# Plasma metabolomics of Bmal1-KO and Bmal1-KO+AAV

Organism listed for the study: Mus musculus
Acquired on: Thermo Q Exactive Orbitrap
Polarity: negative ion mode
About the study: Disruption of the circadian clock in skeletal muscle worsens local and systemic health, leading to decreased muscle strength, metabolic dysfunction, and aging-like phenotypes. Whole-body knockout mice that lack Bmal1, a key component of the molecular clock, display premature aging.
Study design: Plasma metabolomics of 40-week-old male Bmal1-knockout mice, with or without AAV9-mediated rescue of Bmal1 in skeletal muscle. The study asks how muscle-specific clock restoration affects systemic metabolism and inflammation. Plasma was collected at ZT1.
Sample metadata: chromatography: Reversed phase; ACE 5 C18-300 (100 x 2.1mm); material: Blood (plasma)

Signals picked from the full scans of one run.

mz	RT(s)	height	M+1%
291.039	138	4.0e5	11
162.996	138	1.9e5	-
259.998	138	1.8e5	-
245.043	139	3.2e5	11
215.073	139	8.3e5	9
214.076	139	2.5e5	-
96.969	139	1.7e5	-
231.045	140	8.1e5	-
265.092	140	2.1e5	-
382.098	140	1.3e5	11
180.016	140	1.8e5	-
333.051	140	1.7e5	36
418.140	140	1.2e5	-
217.119	140	2.5e5	11
312.108	140	1.7e5	-
389.187	140	8.7e5	18
258.092	141	3.9e5	12
219.008	141	3.3e5	7
191.013	141	2.7e5	-
276.103	141	2.3e5	13
187.001	141	1.8e5	-
228.135	141	1.2e5	-
310.150	141	1.1e5	-
304.097	141	5.4e5	13
221.066	141	4.3e5	10
256.116	141	3.7e5	13
283.163	141	2.1e5	-
361.106	141	1.6e5	-
491.193	141	1.3e5	27
318.086	141	1.1e5	18
145.050	141	4.5e5	7
576.282	141	3.4e5	33
445.187	141	1.2e5	38
187.072	141	1.2e5	-
160.061	141	2.3e5	9
220.939	141	2.0e5	-
202.072	141	1.3e5	-
205.035	141	1.1e5	17
547.328	142	7.8e5	31
204.981	142	3.9e5	7
128.071	142	1.2e5	-
165.022	142	1.7e5	10
462.239	143	4.3e5	23
355.125	143	3.6e5	18
276.017	143	2.4e5	-
357.177	143	1.3e5	21
272.088	143	6.6e5	12
180.973	143	1.6e5	-
244.067	143	1.3e5	19
159.030	143	8.3e5	-
226.083	143	4.4e5	11
260.045	143	2.5e5	-
262.059	143	2.0e5	11
377.150	143	1.6e5	17
169.050	144	3.6e5	9
151.040	144	2.8e5	9
266.062	144	2.1e5	-
242.101	144	1.0e5	9
157.011	144	4.9e5	5
158.978	144	1.2e5	16
216.098	145	5.7e5	8
201.038	145	1.4e5	-
198.038	145	5.2e5	7
174.956	145	4.5e5	4
178.977	145	1.7e5	-
242.064	145	1.4e5	-
330.130	145	1.8e5	14
283.090	145	1.1e5	-
283.103	145	1.1e5	13
88.040	146	5.6e5	5
256.080	146	4.3e5	9
147.066	146	3.4e5	10
231.045	146	1.1e5	-
264.000	146	1.4e5	17
90.027	147	2.3e5	-
160.842	147	1.8e5	-
162.839	147	1.7e5	-
189.031	147	1.3e5	-
297.056	147	1.2e5	-
247.073	147	4.1e5	7
77.054	147	2.7e5	-
270.059	147	1.1e5	-
123.049	147	1.1e5	-
174.977	147	6.6e5	-
215.032	147	3.1e5	-
162.996	147	2.9e5	-
176.974	147	2.4e5	-
187.001	147	1.6e5	-
283.103	147	1.4e5	-
179.003	147	1.4e5	-
259.022	147	1.2e5	-
245.042	147	1.2e5	-
196.959	147	1.0e5	-
122.048	148	4.1e5	-
105.044	148	2.9e5	-
142.051	148	1.9e5	-
261.052	148	7.0e5	-
120.038	148	3.4e5	-
244.051	148	1.8e5	-
249.007	148	8.1e5	-
90.027	149	2.2e5	-
139.001	149	1.9e5	-
397.035	150	4.0e5	-
271.093	150	3.1e5	12
273.003	150	2.8e5	-
259.002	150	1.6e5	-
288.965	150	1.9e5	-
279.009	150	6.8e5	-
391.018	150	1.6e5	-
310.947	150	1.3e5	-
203.030	150	3.2e5	-
300.991	150	2.9e5	-
216.943	150	1.3e5	-
294.972	150	1.1e5	-
200.972	151	1.3e5	-
185.019	151	1.2e5	-
271.031	151	1.2e5	-
229.032	151	1.0e5	-
90.027	152	2.4e5	-
245.024	152	1.4e5	-
206.988	152	2.7e5	5
265.030	152	2.3e5	11
286.140	153	2.4e5	-
299.063	153	1.0e5	-
231.045	153	1.4e5	-
297.056	154	1.7e5	13
291.039	154	1.6e5	13
202.964	154	1.5e5	-
232.997	154	2.9e5	7
283.103	154	7.5e5	-
217.029	154	5.0e5	-
239.014	154	1.7e5	-
168.030	154	1.5e5	-
187.001	154	1.5e5	-
245.042	154	1.2e5	-
215.053	154	2.9e5	8
215.073	154	2.5e5	9
124.040	155	1.1e5	-
311.085	155	6.9e5	14
146.938	155	1.2e5	-
190.928	155	1.2e5	-
147.066	155	3.0e5	7
297.069	156	1.3e5	14
325.065	156	2.3e5	14
208.137	156	1.4e5	-
140.150	157	5.1e5	7
102.056	157	1.1e5	-
335.109	157	1.0e5	-
145.062	157	2.5e5	9
99.008	157	1.9e5	5
331.125	157	1.6e5	-
190.017	158	7.3e5	13
183.041	158	3.3e5	-
160.842	158	3.0e5	-
220.939	158	2.8e5	-
90.027	158	2.6e5	-
310.929	158	1.8e5	-
160.061	158	1.3e5	-
156.030	158	1.2e5	-
461.090	158	1.7e5	24
245.012	158	1.5e5	-
175.025	158	1.3e5	-
269.018	158	1.3e5	-
243.015	158	4.7e5	-
131.035	158	2.4e5	-
185.318	158	1.9e5	-
184.791	158	1.3e5	-
174.041	158	1.0e5	-
221.032	158	2.1e5	-
315.014	158	1.8e5	8
160.991	158	1.5e5	-
601.148	158	1.0e5	-
162.839	159	2.7e5	-
123.056	159	2.2e5	6
321.031	159	3.7e5	-
254.047	159	3.5e5	-
657.267	159	3.2e5	-
338.133	159	1.8e5	-
365.119	160	2.6e5	17
686.220	160	1.6e5	30
658.270	160	1.0e5	-
113.024	160	3.5e5	-
215.032	160	1.4e5	-
602.297	160	4.2e5	30
276.017	160	2.3e5	-
517.209	160	2.0e5	-
85.029	160	1.7e5	-
631.251	160	1.4e5	38
270.034	160	1.2e5	-
260.044	161	3.4e5	-
162.077	161	1.1e5	-
111.008	161	1.5e5	-
136.107	161	3.1e5	-
244.067	161	1.6e5	19
236.059	161	1.6e5	10
576.281	161	1.6e5	28
547.328	162	6.3e5	30
462.239	162	5.3e5	22
377.150	162	2.0e5	19
142.051	162	1.7e5	8
361.106	162	1.5e5	-
269.077	162	1.2e5	13
187.072	162	1.9e5	-
90.027	162	2.2e5	-
283.163	162	2.3e5	15
188.046	162	1.0e5	-
144.030	163	2.4e5	-
266.062	163	3.1e5	9
90.027	165	2.0e5	-
257.027	165	1.1e5	-
174.077	165	1.8e5	8
158.046	166	1.7e5	-
90.027	166	2.2e5	-
159.041	167	2.8e5	5
286.140	169	1.9e5	13
164.058	170	2.6e5	7
300.015	170	1.5e5	11
255.989	171	2.5e5	10
171.041	171	2.7e5	-
158.925	174	3.0e5	-
201.038	175	2.4e5	8
292.140	175	5.2e5	14
202.108	175	2.2e5	9
360.127	175	1.0e5	16
157.011	176	5.6e5	5
92.927	177	7.9e5	-
215.032	177	6.0e5	-
102.956	177	5.8e5	-
94.925	177	5.4e5	-
104.954	177	2.1e5	-
217.029	177	1.8e5	-
269.087	177	1.0e5	7
137.035	178	3.1e5	7
194.049	178	1.3e5	10
222.044	179	2.2e5	-
96.969	180	1.3e5	-
147.066	180	2.8e5	7
146.938	182	2.3e5	3
198.936	182	1.2e5	-
200.056	185	2.0e5	-
431.141	185	1.2e5	-
331.078	185	1.6e5	14
347.109	185	1.5e5	-
319.077	185	1.1e5	-
111.020	185	5.1e5	5
167.046	185	1.6e5	-
110.024	185	1.1e5	-
357.055	186	7.6e5	14
379.036	186	4.4e5	14
90.027	186	2.1e5	-
333.057	186	3.5e5	12
306.057	186	1.5e5	13
411.115	186	1.2e5	22
359.109	186	2.2e5	-
204.124	186	1.6e5	13
96.922	187	8.7e5	-
101.024	187	8.1e5	3
269.087	187	6.4e5	11
80.974	187	6.0e5	-
113.024	187	5.7e5	4
119.035	187	5.2e5	-
167.021	187	5.2e5	-
143.035	187	5.1e5	7
210.842	187	5.0e5	-
154.881	187	3.4e5	-
177.040	187	3.4e5	-
215.067	187	3.2e5	-
117.019	187	3.2e5	-
71.013	187	3.2e5	-
226.816	187	3.0e5	-
278.829	187	3.0e5	-
82.971	187	2.9e5	-
160.915	187	2.9e5	-
160.842	187	2.8e5	-
132.030	187	2.8e5	-
162.839	187	2.8e5	-
213.017	187	2.8e5	-
168.857	187	2.7e5	-
166.860	187	2.6e5	-
124.007	187	2.6e5	-
220.871	187	2.5e5	-
212.839	187	2.5e5	-
218.874	187	2.5e5	-
146.983	187	2.4e5	-
170.944	187	2.4e5	-
228.902	187	2.2e5	-
131.035	187	2.1e5	-
294.803	187	2.1e5	-
238.931	187	2.0e5	-
276.832	187	2.0e5	-
112.896	187	1.8e5	-
129.019	187	1.7e5	-
162.912	187	1.7e5	-
228.813	187	1.6e5	-
286.060	187	1.6e5	-
157.036	187	1.6e5	-
126.905	187	1.6e5	-
292.806	187	1.4e5	-
145.062	187	1.4e5	-
369.007	187	1.4e5	-
120.928	187	1.4e5	-
230.899	187	1.4e5	-
223.046	187	1.3e5	-
293.049	187	1.3e5	-
288.858	187	1.3e5	-
146.946	187	1.3e5	-
149.045	187	1.2e5	-
236.845	187	1.2e5	-
137.035	187	1.2e5	-
327.023	187	1.1e5	15
296.800	187	1.1e5	-
280.826	187	1.1e5	-
234.848	187	1.1e5	-
358.979	187	1.1e5	-
200.965	187	4.6e5	5
118.931	187	3.4e5	-
128.959	187	3.1e5	-
180.973	187	3.1e5	-
110.970	187	2.1e5	-
248.960	187	1.8e5	-
301.020	187	1.4e5	-
113.989	187	1.2e5	-
286.861	187	1.1e5	-
164.927	188	1.3e5	-
320.092	189	1.1e5	13
286.140	189	4.0e5	-
102.956	190	6.2e5	-
215.032	190	5.0e5	-
92.927	190	2.5e5	-
104.953	190	2.3e5	-
225.061	190	2.1e5	-
217.029	190	1.6e5	-
94.925	190	1.6e5	-
269.087	190	1.4e5	-
128.959	190	2.2e5	-
353.048	191	2.9e5	15
147.066	192	1.5e5	10
292.140	194	6.3e5	-
202.108	194	2.9e5	-
360.128	194	1.2e5	-
189.088	195	2.2e5	-
206.007	195	1.0e5	9
138.019	195	4.5e5	7
229.032	196	1.1e5	8
227.053	197	1.3e5	-
167.035	197	4.9e5	9
186.040	197	3.3e5	8
183.027	197	5.4e5	7
90.027	200	1.9e5	-
147.066	203	3.5e5	6
96.969	203	1.4e5	-
129.019	205	3.0e5	6
257.089	205	1.1e5	11
257.041	205	1.4e5	10
180.052	207	1.1e5	-
207.931	207	1.0e5	-
190.928	207	2.3e5	-
265.092	209	1.8e5	12
174.077	209	2.2e5	8
242.943	210	1.0e5	-
236.078	213	1.1e5	9
224.999	213	1.1e5	7
201.038	213	3.4e5	7
174.002	213	1.2e5	-
292.080	214	1.6e5	15
340.067	215	2.9e5	16
197.031	215	3.9e5	6
167.021	215	3.7e5	-
359.098	215	3.6e5	-
125.035	215	1.3e5	-
245.114	215	3.7e5	-
199.024	216	5.0e5	9
342.118	216	3.4e5	16
117.019	216	2.0e5	-
239.103	216	1.3e5	13
179.021	216	4.4e5	-
162.023	216	3.1e5	-
204.980	216	1.3e5	-
180.318	216	1.1e5	-
292.140	216	4.4e5	15
254.074	216	2.9e5	-
310.024	216	2.8e5	-
226.072	216	1.9e5	12
451.109	216	1.9e5	27
325.996	216	1.3e5	21
220.939	217	1.6e5	-
361.140	217	8.1e5	25
586.177	217	3.5e5	-
405.102	217	2.8e5	24
240.022	217	2.0e5	-
216.042	217	1.3e5	-
367.160	217	1.2e5	-
294.047	217	1.1e5	-
237.091	217	5.4e5	-
399.095	217	5.1e5	24
163.040	217	2.6e5	-
202.108	217	2.1e5	-
202.048	217	1.3e5	-
119.050	217	1.1e5	8
196.061	217	4.6e5	11
